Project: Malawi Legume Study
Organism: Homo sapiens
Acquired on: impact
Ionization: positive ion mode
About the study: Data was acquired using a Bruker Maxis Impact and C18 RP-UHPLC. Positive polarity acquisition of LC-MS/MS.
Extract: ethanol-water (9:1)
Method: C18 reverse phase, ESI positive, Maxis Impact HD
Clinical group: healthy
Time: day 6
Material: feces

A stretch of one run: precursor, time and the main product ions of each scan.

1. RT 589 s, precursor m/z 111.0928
strong (>30%): 111.0911
medium (5-30%): 83.0622 106.0152

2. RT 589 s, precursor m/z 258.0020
strong (>30%): 90.9756
medium (5-30%): 87.9766 89.0609 104.0089 105.0056 147.0226 148.0090 190.0184 190.8997 191.0113

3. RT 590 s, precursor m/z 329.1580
strong (>30%): 329.1565
medium (5-30%): 90.9753 137.0584 149.0647 151.0762 158.9528 191.9697 207.1230 208.1263 297.1383

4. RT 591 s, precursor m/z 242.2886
strong (>30%): 242.2849
medium (5-30%): 106.9496 107.9675 146.1006 156.0780 158.0466 173.9934 195.9717
weak (<5%): 87.9766 195.1000

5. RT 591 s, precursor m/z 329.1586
strong (>30%): 329.1580
medium (5-30%): 90.9753 123.0414 124.0947 133.1003 158.9491 183.0624 240.2626 270.2810 286.1299

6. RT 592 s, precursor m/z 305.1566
strong (>30%): 305.1555
medium (5-30%): 105.0033 152.0069 160.0921 168.0390 169.0306 170.0277 190.0145 245.1358 259.0018

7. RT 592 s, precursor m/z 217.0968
strong (>30%): 80.9473
medium (5-30%): 90.9740 173.1019 178.1142 189.1022

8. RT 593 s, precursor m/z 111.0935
strong (>30%): 111.0911
weak (<5%): 84.0441

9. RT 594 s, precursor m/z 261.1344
strong (>30%): 261.1306
medium (5-30%): 112.0975 126.0293 189.0920 208.1355 218.0613 219.1053 222.1019 231.1566 234.0376

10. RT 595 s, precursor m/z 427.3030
strong (>30%): 427.3034
medium (5-30%): 123.0432 132.9651 158.9643 181.0792 216.9254 220.9979 226.9568 295.1498 358.9773

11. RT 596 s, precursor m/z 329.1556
strong (>30%): 90.9761 329.1580
medium (5-30%): 124.0883 158.9616 191.0252 195.9717 207.1194 242.1155 283.1068 283.1381

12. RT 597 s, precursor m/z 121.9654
strong (>30%): 121.9656
medium (5-30%): 82.0638 84.0985

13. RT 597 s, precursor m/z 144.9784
strong (>30%): 121.9663 144.9811
medium (5-30%): 131.9613

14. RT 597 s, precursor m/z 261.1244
strong (>30%): 90.9772 124.0890 126.0291 127.0218 148.0079 159.0855 161.0764 175.9452 189.0938 244.1192

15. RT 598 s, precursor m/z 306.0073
strong (>30%): 87.9763 90.9749 91.0559 148.0099 155.9639 168.0369 169.0354 170.0296 249.0424 304.3029

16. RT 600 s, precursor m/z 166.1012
strong (>30%): 124.0868 166.0981
medium (5-30%): 83.0578 125.0809 148.0844
weak (<5%): 149.0794 149.1005

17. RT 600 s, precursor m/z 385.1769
strong (>30%): 383.2113 383.2779
medium (5-30%): 190.0173 191.0124 193.0912 197.0800 233.0257 309.1658 338.1775 341.1905

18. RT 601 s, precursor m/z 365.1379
strong (>30%): 90.9782 158.9622 365.1384
medium (5-30%): 124.0932 202.1633 226.9559 231.1038 305.1667 309.1339 363.1686

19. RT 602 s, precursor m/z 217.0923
strong (>30%): 80.9483 90.9757
medium (5-30%): 82.9443 148.0869 148.9619 148.9844 160.1087 173.9861 190.0961 198.1076

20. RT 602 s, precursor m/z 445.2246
strong (>30%): 443.3338
medium (5-30%): 90.9735 100.1155 141.0944 263.9608 313.1543 389.1566 399.2283 401.2386 443.2223

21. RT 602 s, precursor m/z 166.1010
strong (>30%): 124.0859 166.0982
medium (5-30%): 84.0441 125.0699 125.0875 148.0868
weak (<5%): 107.0610

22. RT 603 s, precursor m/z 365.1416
strong (>30%): 226.9480 365.1393
medium (5-30%): 90.9771 131.0064 158.9485 158.9652 216.9342 227.9559 278.0388 363.1801

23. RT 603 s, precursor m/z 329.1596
strong (>30%): 90.9749 329.1583
medium (5-30%): 149.0602 172.9895 183.0627 207.1251 213.9790 327.1342 327.1608 327.2567

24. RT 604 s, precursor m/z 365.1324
strong (>30%): 226.9507 365.1341
medium (5-30%): 90.9748 99.0788 153.0542 158.9681 227.9565 293.1431 295.8798 363.1729

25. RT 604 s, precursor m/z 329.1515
strong (>30%): 90.9773 124.0865 176.0756 195.9740 327.1620 327.2442
medium (5-30%): 87.9752 104.0053 207.1209 307.2135

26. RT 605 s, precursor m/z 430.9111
strong (>30%): 226.9501 429.2828
medium (5-30%): 90.9764 158.9643 217.0857 226.9201 232.9523 428.2594 428.3014 429.2221

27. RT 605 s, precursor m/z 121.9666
strong (>30%): 121.9667
medium (5-30%): 119.9504

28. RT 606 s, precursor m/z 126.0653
strong (>30%): 126.0665
medium (5-30%): 84.0482 85.0781

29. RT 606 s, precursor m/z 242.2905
strong (>30%): 85.0975 107.9666 157.0782 159.0816 215.1297
medium (5-30%): 127.1472 173.0869 182.1526 187.0587 199.1114

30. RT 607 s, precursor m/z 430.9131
strong (>30%): 90.9762 226.9510 429.2865
medium (5-30%): 148.0098 158.9624 286.9913 295.1499 356.2587 419.1602 428.3097

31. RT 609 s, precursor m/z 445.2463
strong (>30%): 443.3376 445.2399
medium (5-30%): 195.9676 226.9519 263.9566 331.9399 399.2352 399.9341 401.2455 443.2201

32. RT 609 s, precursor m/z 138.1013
strong (>30%): 138.1022
medium (5-30%): 96.0776

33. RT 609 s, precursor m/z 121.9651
strong (>30%): 121.9644
medium (5-30%): 96.9528

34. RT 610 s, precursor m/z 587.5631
strong (>30%): 147.0182 216.9187 217.0783 235.9621 295.8987 368.9520 389.8975 494.8970 584.5726 585.4479

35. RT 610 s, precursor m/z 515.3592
strong (>30%): 515.3575
medium (5-30%): 140.9760 184.8911 195.9754 226.9524 263.9551 282.9770 399.9287 512.5117 513.3466

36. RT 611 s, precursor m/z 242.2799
strong (>30%): 242.2833
medium (5-30%): 85.0995 90.9758 109.0879 133.0729 134.0867 195.9710 201.1132 203.0857 224.1173

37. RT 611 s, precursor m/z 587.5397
strong (>30%): 87.0907 195.9661 263.9592 368.9610 381.1394 494.8967 502.9876 533.3207 543.3512 584.5111

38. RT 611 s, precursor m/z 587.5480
strong (>30%): 587.5449
medium (5-30%): 195.9691 226.9509
weak (<5%): 215.1902 233.0400 235.9601 292.9375 315.1897 585.2958 585.4345

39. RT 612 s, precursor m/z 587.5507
strong (>30%): 587.5476
medium (5-30%): 216.9204 323.9173 368.9523
weak (<5%): 132.9864 263.9570 331.9433 386.9633 494.9002 585.2814

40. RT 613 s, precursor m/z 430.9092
strong (>30%): 158.9646 226.9511 429.2898
medium (5-30%): 90.9764 158.9305 161.0204 230.9858 298.3505 428.3061 428.9901

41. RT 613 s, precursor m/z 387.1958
strong (>30%): 385.2569 387.2011
medium (5-30%): 87.9743 168.0346 169.0346 195.9716 317.2064 342.1920 385.2055 385.2931

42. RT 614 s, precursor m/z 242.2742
strong (>30%): 85.1008 106.9493 107.9670 123.0753 138.8883 173.9866 195.9533 195.9674

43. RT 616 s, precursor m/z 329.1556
strong (>30%): 329.1580
medium (5-30%): 90.9759 148.0062 158.9636 183.0688 207.1314 223.0992 255.1189 265.1799 272.1653

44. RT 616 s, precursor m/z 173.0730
strong (>30%): 84.0813 104.0086 128.0973 130.0468 130.0656 146.1014 155.0408

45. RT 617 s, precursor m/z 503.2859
strong (>30%): 503.2840
medium (5-30%): 163.0008 226.9502 227.9542 233.0327 298.9630 334.9801 392.7416 435.1309 501.3832

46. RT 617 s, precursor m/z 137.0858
strong (>30%): 95.0609 109.0765 137.0838
medium (5-30%): 118.0694 121.0748

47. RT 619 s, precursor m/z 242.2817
strong (>30%): 242.2827
medium (5-30%): 87.9710 90.9754 107.9663 134.0740 173.9918 195.9651
weak (<5%): 174.9864 175.9528

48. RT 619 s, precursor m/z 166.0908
strong (>30%): 124.0875
medium (5-30%): 84.0431 125.0822 148.0864

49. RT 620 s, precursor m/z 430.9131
strong (>30%): 158.9639 226.9513 429.2843
medium (5-30%): 90.9769 168.0684 233.2090 335.1256 343.2164 428.3287 429.2168

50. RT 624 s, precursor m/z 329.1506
strong (>30%): 90.9770 158.9628 207.1259 255.1255 283.1502 327.3824
medium (5-30%): 89.0639 148.0922 156.0332 244.1064

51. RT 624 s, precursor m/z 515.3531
strong (>30%): 103.0142 195.9670 213.1185 226.9482 231.0178 295.1617 308.9565 331.9516 513.2794 513.3609

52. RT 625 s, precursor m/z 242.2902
strong (>30%): 87.9709 90.9765 97.0709 131.0082 160.0870 172.9888 175.1281 179.0539 185.1093 195.9723

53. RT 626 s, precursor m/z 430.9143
strong (>30%): 90.9750 158.9649 226.9516 428.3045 429.2879
medium (5-30%): 80.9495 123.0732 170.0346 294.9413 373.1978

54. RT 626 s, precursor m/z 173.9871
strong (>30%): 117.0438 130.0521 149.9721 173.9840

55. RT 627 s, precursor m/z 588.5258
strong (>30%): 195.9740 233.0288 381.1833 391.9069 494.9000 496.8911 543.3453
medium (5-30%): 416.0245 418.9883 523.0413

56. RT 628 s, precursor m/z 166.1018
strong (>30%): 124.0869
medium (5-30%): 125.0741
weak (<5%): 83.0630 148.0843

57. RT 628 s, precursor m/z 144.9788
strong (>30%): 121.9658 144.9820
medium (5-30%): 123.9657 131.9613

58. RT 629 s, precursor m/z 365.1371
strong (>30%): 90.9764 158.9631 226.9518 365.1357
medium (5-30%): 179.0702 230.9882 297.0020 307.1450
weak (<5%): 92.9843 165.0779

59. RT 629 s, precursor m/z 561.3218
strong (>30%): 559.5178
medium (5-30%): 559.3831 561.3267

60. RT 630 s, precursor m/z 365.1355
strong (>30%): 90.9782 158.9627 226.9523 365.1357
medium (5-30%): 87.0458 187.9514 295.1199 363.1414 363.1788 363.2097

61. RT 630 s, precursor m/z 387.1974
strong (>30%): 387.1989
medium (5-30%): 120.0824 152.0085 160.0499 197.0713 259.0014 341.1917 385.1509 385.1892 385.2564
